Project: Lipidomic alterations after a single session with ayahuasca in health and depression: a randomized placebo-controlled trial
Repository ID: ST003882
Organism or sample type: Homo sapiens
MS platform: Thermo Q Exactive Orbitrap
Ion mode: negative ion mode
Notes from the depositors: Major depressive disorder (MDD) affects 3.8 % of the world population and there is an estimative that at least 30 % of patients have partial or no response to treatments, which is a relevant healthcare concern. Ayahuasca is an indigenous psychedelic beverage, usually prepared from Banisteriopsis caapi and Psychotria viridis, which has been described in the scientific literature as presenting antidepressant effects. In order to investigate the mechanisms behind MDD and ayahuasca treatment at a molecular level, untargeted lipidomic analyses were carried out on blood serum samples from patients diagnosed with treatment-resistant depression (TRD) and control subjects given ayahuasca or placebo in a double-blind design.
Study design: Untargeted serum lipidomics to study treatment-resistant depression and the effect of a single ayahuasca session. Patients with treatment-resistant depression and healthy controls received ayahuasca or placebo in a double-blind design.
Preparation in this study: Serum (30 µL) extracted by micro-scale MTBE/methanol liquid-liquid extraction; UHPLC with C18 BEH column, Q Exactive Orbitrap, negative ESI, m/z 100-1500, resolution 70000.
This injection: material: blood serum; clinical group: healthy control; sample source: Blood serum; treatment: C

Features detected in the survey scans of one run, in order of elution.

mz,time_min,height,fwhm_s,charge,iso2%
417.322,4.05,7.7e4,15,-,-
274.879,4.06,7.7e4,25,-,-
141.011,4.07,2.7e5,24,-,-
146.960,4.07,1.9e5,35,-,-
280.236,4.07,8.6e4,35,-,-
254.907,4.07,8.4e4,26,-,-
376.944,4.07,8.0e4,14,-,-
230.934,4.08,1.0e5,72,-,-
249.150,4.08,8.7e4,26,-,-
229.144,4.10,7.6e4,20,-,-
253.144,4.11,7.4e4,13,-,-
125.900,4.12,1.2e5,24,-,-
257.140,4.12,8.0e4,36,-,-
300.081,4.12,7.9e4,17,-,-
183.005,4.13,9.4e4,9,-,-
209.004,4.13,9.0e4,29,-,-
286.951,4.14,1.0e5,44,-,-
318.037,4.16,9.3e4,44,-,-
141.011,4.17,2.4e5,10,-,-
141.061,4.18,1.2e5,6,-,-
240.945,4.18,7.4e4,9,-,-
165.041,4.19,8.0e4,41,-,-
161.045,4.19,7.7e4,13,-,-
259.119,4.21,7.7e4,39,-,-
406.289,4.22,8.9e4,28,-,-
197.020,4.22,7.7e4,17,-,-
146.918,4.23,8.4e4,28,-,-
299.150,4.23,8.0e4,44,-,-
146.960,4.25,1.7e5,20,-,-
125.900,4.25,1.2e5,14,-,-
118.041,4.25,9.8e4,79,-,-
401.218,4.27,9.0e4,7,-,-
431.228,4.27,8.7e4,30,-,-
410.162,4.29,1.0e5,23,-,-
548.257,4.29,8.0e4,11,-,-
358.952,4.29,7.4e4,22,-,-
687.542,4.30,3.2e5,3,1,-
817.579,4.30,2.0e5,6,-,-
331.264,4.30,1.8e5,9,-,-
455.214,4.30,1.8e5,7,-,-
521.239,4.30,1.8e5,10,-,-
223.798,4.30,1.1e5,6,-,-
615.323,4.30,7.6e4,16,-,-
419.283,4.31,1.4e5,7,-,-
423.260,4.31,1.2e5,11,-,-
218.963,4.31,1.2e5,15,-,-
428.338,4.31,1.1e5,7,-,-
457.998,4.31,7.9e4,7,-,-
439.238,4.33,4.5e5,8,1,-
217.014,4.33,2.8e5,18,-,-
445.255,4.33,1.5e5,7,-,-
300.081,4.33,9.2e4,13,-,-
157.051,4.33,9.2e4,36,-,-
239.129,4.34,1.0e5,32,-,-
490.250,4.34,7.9e4,15,-,-
185.028,4.34,7.6e4,7,-,-
381.280,4.35,1.1e5,4,-,-
256.958,4.35,8.1e4,33,-,-
274.962,4.35,7.9e4,48,-,-
112.002,4.35,7.5e4,4,-,-
257.176,4.35,7.4e4,7,-,-
141.022,4.36,2.8e5,43,-,-
217.087,4.36,1.3e5,17,-,-
255.124,4.36,8.7e4,13,-,-
345.155,4.36,8.5e4,13,-,-
327.254,4.36,8.0e4,40,-,-
171.066,4.36,7.9e4,20,-,-
319.033,4.38,9.0e4,4,-,-
418.913,4.38,8.5e4,17,-,-
278.001,4.39,3.3e5,171,-,-
280.974,4.39,3.2e5,20,-,-
282.971,4.39,1.5e5,20,-,-
141.062,4.39,1.4e5,12,-,-
254.907,4.39,8.5e4,9,-,-
376.891,4.39,8.4e4,44,-,-
225.113,4.39,8.3e4,35,-,-
328.959,4.41,3.4e5,192,1,-
307.993,4.41,2.7e5,119,-,-
452.278,4.41,1.5e5,6,-,-
194.906,4.41,8.3e4,40,-,-
301.166,4.41,8.1e4,26,-,-
252.979,4.42,1.8e5,31,-,-
146.960,4.42,1.7e5,12,-,-
175.097,4.42,8.9e4,59,-,-
187.134,4.42,8.7e4,95,-,-
412.950,4.42,8.0e4,9,-,-
118.041,4.42,7.7e4,14,-,-
141.011,4.44,2.6e5,25,-,-
171.020,4.44,9.2e4,59,-,-
290.169,4.44,7.6e4,15,-,-
435.861,4.45,9.7e4,90,-,-
249.150,4.45,7.8e4,13,-,-
209.004,4.46,8.9e4,15,-,-
147.013,4.46,8.5e4,33,-,-
257.103,4.47,7.6e4,4,-,-
275.026,4.48,1.1e5,12,-,-
140.972,4.50,1.3e5,55,-,-
189.980,4.51,1.4e5,9,-,-
122.025,4.51,8.2e4,25,-,-
130.992,4.53,1.8e5,100,-,-
286.951,4.53,1.1e5,16,-,-
376.944,4.53,8.9e4,13,-,-
194.928,4.53,8.0e4,30,-,-
125.900,4.55,9.4e4,18,-,-
298.157,4.55,7.4e4,7,-,-
270.252,4.56,1.9e5,12,-,-
332.884,4.56,1.2e5,4,-,-
111.020,4.56,8.1e4,20,-,-
146.960,4.57,1.7e5,37,-,-
165.041,4.58,7.9e4,28,-,-
146.918,4.58,7.5e4,26,-,-
387.026,4.59,1.3e5,26,-,-
318.037,4.61,8.8e4,30,-,-
300.081,4.61,7.8e4,27,-,-
217.012,4.64,2.5e5,23,-,-
141.063,4.64,1.2e5,14,-,-
142.910,4.64,1.0e5,30,-,-
287.044,4.64,8.1e4,7,-,-
478.294,4.65,1.3e5,7,-,-
257.239,4.65,1.1e5,8,-,-
276.931,4.65,9.0e4,67,-,-
230.935,4.65,8.3e4,10,-,-
231.943,4.65,7.8e4,48,-,-
332.884,4.67,8.1e4,9,-,-
231.087,4.67,8.0e4,32,-,-
211.098,4.67,7.5e4,5,-,-
209.004,4.68,9.1e4,42,-,-
300.263,4.68,7.7e4,35,-,-
197.963,4.69,2.1e5,62,-,-
375.275,4.69,1.2e5,4,-,-
565.347,4.69,9.0e4,4,-,-
147.014,4.69,8.7e4,29,-,-
336.952,4.69,7.8e4,30,-,-
564.344,4.70,1.5e5,6,-,-
376.891,4.70,8.4e4,19,-,-
156.951,4.70,7.7e4,25,-,-
146.974,4.70,7.5e4,12,-,-
157.994,4.72,9.3e4,32,-,-
254.907,4.72,7.6e4,11,-,-
299.223,4.72,7.4e4,6,-,-
307.264,4.74,2.9e5,7,-,-
140.986,4.74,9.6e4,56,-,-
341.196,4.74,9.1e4,15,-,-
141.012,4.75,2.3e5,10,-,-
308.268,4.75,1.0e5,6,-,-
173.045,4.75,8.3e4,44,-,-
371.170,4.75,8.2e4,9,-,-
457.998,4.75,7.8e4,29,-,-
149.061,4.76,7.6e4,23,-,-
112.002,4.78,8.9e4,31,-,-
413.221,4.78,7.7e4,24,-,-
602.346,4.79,7.9e4,7,-,-
217.014,4.80,2.9e5,35,-,-
357.192,4.80,7.9e4,4,-,-
526.315,4.83,1.6e5,8,-,-
391.316,4.83,8.6e4,24,-,-
145.087,4.83,7.9e4,11,-,-
453.289,4.84,7.8e4,29,-,-
122.025,4.84,7.6e4,5,-,-
351.251,4.85,7.5e4,7,-,-
389.076,4.86,7.8e4,12,-,-
255.124,4.89,9.0e4,5,-,-
141.011,4.90,2.7e5,15,-,-
626.346,4.90,1.1e5,7,-,-
216.916,4.90,9.3e4,17,-,-
125.900,4.91,9.1e4,12,-,-
253.144,4.91,8.1e4,6,-,-
146.974,4.91,7.4e4,10,-,-
251.148,4.94,7.9e4,19,-,-
148.970,4.95,3.4e5,267,-,-
259.155,4.95,9.1e4,38,-,-
597.217,4.97,8.3e4,32,-,-
616.326,4.99,8.6e4,7,-,-
234.929,4.99,8.0e4,42,-,-
469.310,4.99,7.7e4,7,-,-
471.282,5.00,1.2e5,13,-,-
140.972,5.01,1.3e5,28,-,-
216.919,5.02,1.3e5,42,-,-
227.129,5.02,9.6e4,26,-,-
122.033,5.02,8.5e4,73,-,-
146.918,5.02,8.2e4,32,-,-
146.961,5.03,1.7e5,8,-,-
146.961,5.03,1.7e5,43,-,-
141.063,5.03,9.7e4,4,-,-
431.228,5.03,8.7e4,4,-,-
146.974,5.03,7.4e4,13,-,-
141.012,5.05,2.3e5,3,-,-
457.998,5.05,8.7e4,7,-,-
113.061,5.06,9.4e4,52,-,-
357.192,5.06,8.2e4,15,-,-
172.106,5.06,7.8e4,6,-,-
117.056,5.06,7.6e4,12,-,-
189.980,5.07,2.7e5,4,-,-
300.081,5.07,8.8e4,24,-,-
169.017,5.07,8.3e4,6,-,-
216.989,5.08,1.3e5,5,-,-
216.916,5.08,1.1e5,10,-,-
229.144,5.08,8.2e4,43,-,-
230.028,5.10,1.1e5,36,-,-
131.071,5.10,9.7e4,225,-,-
352.949,5.10,7.5e4,29,-,-
123.056,5.11,8.8e4,35,-,-
389.182,5.11,8.4e4,12,-,-
221.999,5.11,8.2e4,62,-,-
186.114,5.13,1.1e5,21,-,-
225.113,5.13,7.7e4,15,-,-
578.346,5.14,3.3e5,7,1,-
552.330,5.16,1.8e5,10,-,-
197.020,5.17,7.6e4,10,-,-
176.981,5.18,1.0e5,56,-,-
178.095,5.18,9.9e4,35,-,-
216.985,5.18,8.5e4,9,-,-
602.346,5.19,3.7e5,10,1,-
295.264,5.19,1.3e5,8,-,-
231.087,5.19,8.0e4,4,-,-
157.036,5.19,8.0e4,18,-,-
271.119,5.21,1.2e5,27,-,-
157.994,5.21,8.6e4,4,-,-
255.124,5.21,7.6e4,9,-,-
365.246,5.22,3.6e5,6,1,-
681.296,5.22,1.8e5,7,1,-
375.275,5.22,1.3e5,4,-,-
205.160,5.22,8.5e4,15,-,-
424.856,5.22,8.4e4,32,-,-
698.287,5.23,1.7e5,5,-,-
146.961,5.23,1.5e5,11,-,-
465.280,5.23,1.0e5,16,-,-
671.268,5.24,1.9e5,7,-,-
146.960,5.24,1.7e5,16,-,-
194.928,5.24,8.0e4,46,-,-
591.279,5.24,8.0e4,5,-,-
217.014,5.25,2.9e5,15,-,-
194.940,5.25,7.5e4,20,-,-
391.316,5.27,8.2e4,19,-,-
299.150,5.28,7.8e4,26,-,-
141.012,5.32,2.0e5,3,-,-
624.236,5.34,1.1e5,40,-,-
188.972,5.34,8.8e4,7,-,-
147.013,5.34,8.1e4,28,-,-
375.185,5.35,2.9e5,7,1,22
234.929,5.35,8.0e4,8,-,-
116.080,5.35,7.5e4,5,-,-
467.286,5.39,2.4e5,28,-,-
538.999,5.39,2.0e5,27,-,-
465.342,5.39,1.8e5,42,-,-
378.985,5.39,9.9e4,114,-,-
211.931,5.39,7.6e4,26,-,-
267.233,5.40,1.9e5,32,-,-
217.108,5.40,9.1e4,35,-,-
428.915,5.40,9.0e4,11,-,-
217.014,5.41,3.2e5,8,-,-
141.062,5.41,1.4e5,43,-,-
345.156,5.41,9.2e4,4,-,-
169.017,5.41,8.5e4,17,-,-
159.976,5.43,1.9e5,10,-,-
329.161,5.43,1.1e5,84,-,-
259.119,5.43,8.6e4,27,-,-
415.233,5.43,8.6e4,27,-,-
522.239,5.43,8.5e4,4,-,-
141.011,5.44,2.8e5,32,-,-
392.265,5.44,2.7e5,6,1,-
613.541,5.44,2.2e5,3,-,-
389.091,5.44,2.0e5,6,-,-
126.987,5.44,1.4e5,6,-,-
231.087,5.44,8.8e4,7,-,-
473.280,5.44,8.6e4,4,-,-
299.187,5.44,8.5e4,8,-,-
224.023,5.44,8.4e4,3,-,-
327.254,5.44,8.3e4,12,-,-
189.007,5.44,7.5e4,7,-,-
661.526,5.45,3.8e5,4,1,-
280.974,5.45,3.6e5,9,-,-
513.302,5.45,3.2e5,6,-,-
326.188,5.45,3.0e5,8,-,-
463.012,5.45,2.9e5,12,-,-
312.172,5.45,2.8e5,8,-,-
389.497,5.45,2.8e5,6,-,-
100.934,5.45,2.6e5,10,-,-
265.148,5.45,2.5e5,9,-,-
445.257,5.45,2.4e5,6,-,-
585.510,5.45,2.2e5,4,-,-
282.971,5.45,2.2e5,7,-,-
116.929,5.45,2.1e5,12,-,-
337.236,5.45,2.0e5,38,-,-
340.203,5.45,2.0e5,10,-,-
118.918,5.45,1.9e5,64,-,-
228.045,5.45,1.9e5,7,-,-
544.286,5.45,1.9e5,4,-,-
126.905,5.45,1.8e5,15,-,-
116.921,5.45,1.8e5,10,-,-
453.289,5.45,1.7e5,4,-,-
248.080,5.45,1.6e5,7,-,-
407.265,5.45,1.4e5,7,-,-
298.157,5.45,1.4e5,8,-,-
470.261,5.45,1.3e5,14,-,-
271.228,5.45,1.3e5,7,-,-
327.181,5.45,1.3e5,10,-,-
483.310,5.45,1.3e5,6,-,-
357.192,5.45,1.2e5,14,-,-
372.275,5.45,1.1e5,4,-,-
298.247,5.45,1.1e5,10,-,-
603.252,5.45,1.1e5,5,-,-
479.323,5.45,1.0e5,10,-,-
173.045,5.45,9.7e4,19,-,-
241.181,5.45,9.3e4,61,-,-
431.030,5.45,9.1e4,4,-,-
471.263,5.45,9.0e4,18,-,-
542.301,5.45,8.9e4,5,-,-
539.347,5.45,8.7e4,10,-,-
222.976,5.45,8.1e4,40,-,-
816.576,5.46,3.3e5,13,-,-
496.313,5.46,2.8e5,8,1,-
510.328,5.46,2.2e5,4,-,-
531.284,5.46,2.1e5,4,-,-
514.304,5.46,1.8e5,7,-,-
616.326,5.46,1.5e5,6,-,-
343.176,5.46,1.5e5,7,-,-
257.240,5.46,1.4e5,17,-,-
381.337,5.46,1.3e5,17,-,-
125.043,5.46,1.3e5,31,-,-
430.991,5.46,1.3e5,5,-,-
778.587,5.46,1.3e5,5,-,-
185.028,5.46,1.2e5,12,-,-
515.300,5.46,1.2e5,6,-,-
156.981,5.46,9.7e4,12,-,-
213.015,5.46,9.7e4,7,-,-
431.229,5.46,9.4e4,15,-,-
139.007,5.46,8.6e4,10,-,-
492.962,5.46,8.2e4,22,-,-
127.076,5.46,7.8e4,41,-,-
441.018,5.48,1.7e5,63,-,-
452.073,5.48,1.1e5,4,-,-
129.019,5.48,1.0e5,34,-,-
371.207,5.48,9.4e4,4,-,-
274.962,5.48,8.5e4,30,-,-
568.948,5.48,8.4e4,4,-,-
552.330,5.48,8.2e4,7,-,-
257.103,5.49,8.9e4,23,-,-
219.999,5.49,8.5e4,3,-,-
206.980,5.49,7.7e4,4,-,-
146.960,5.51,1.3e5,4,-,-
157.050,5.51,1.0e5,51,-,-
412.950,5.51,8.0e4,4,-,-
289.909,5.52,1.3e5,105,-,-
371.868,5.52,1.3e5,6,-,-
141.062,5.52,1.2e5,9,-,-
186.114,5.52,1.0e5,48,-,-
412.874,5.54,9.1e4,6,-,-
122.033,5.54,8.1e4,5,-,-
163.040,5.56,1.2e5,70,-,-
140.973,5.56,8.8e4,4,-,-
216.989,5.58,1.4e5,10,-,-
347.878,5.60,8.4e4,12,-,-
141.011,5.61,2.4e5,16,-,-
146.960,5.61,1.6e5,9,-,-
224.023,5.61,9.6e4,48,-,-
413.221,5.61,8.7e4,37,-,-
254.907,5.61,7.6e4,4,-,-
391.316,5.61,7.5e4,10,-,-
660.349,5.62,1.9e5,7,1,-
140.973,5.62,1.3e5,33,-,-
141.092,5.62,1.2e5,34,-,-
451.875,5.62,9.7e4,14,-,-
327.254,5.62,8.5e4,7,-,-
300.262,5.62,8.2e4,25,-,-
564.331,5.63,1.1e5,7,-,-
336.952,5.63,1.0e5,12,-,-
298.156,5.63,7.6e4,6,-,-
300.082,5.64,8.3e4,23,-,-
301.166,5.66,8.4e4,8,-,-
231.087,5.66,7.4e4,15,-,-
569.222,5.67,8.7e4,15,-,-
490.873,5.67,7.8e4,22,-,-
290.906,5.68,7.8e4,6,-,-
230.935,5.69,7.6e4,9,-,-
465.280,5.71,1.4e5,12,-,-
204.026,5.71,1.1e5,79,-,-
241.145,5.71,1.0e5,125,-,-
343.176,5.71,9.6e4,12,-,-
183.005,5.71,9.0e4,9,-,-
285.207,5.71,7.6e4,12,-,-
141.011,5.72,2.6e5,24,-,-
373.897,5.72,2.0e5,121,-,-
178.963,5.72,9.7e4,15,-,-
112.002,5.72,8.5e4,4,-,-
391.316,5.72,7.8e4,5,-,-
415.307,5.73,1.8e5,7,-,-
146.960,5.73,1.7e5,20,-,-
539.345,5.73,8.5e4,8,-,-
125.900,5.73,8.1e4,6,-,-
249.150,5.73,8.1e4,17,-,-
315.145,5.74,1.2e5,53,-,-
161.045,5.74,1.1e5,15,-,-
141.025,5.74,1.1e5,18,-,-
479.322,5.74,9.3e4,6,-,-
425.276,5.74,7.5e4,6,-,-
447.271,5.75,1.2e5,6,-,-
122.033,5.75,9.8e4,44,-,-
137.025,5.75,9.6e4,57,-,-
171.020,5.75,9.2e4,85,-,-
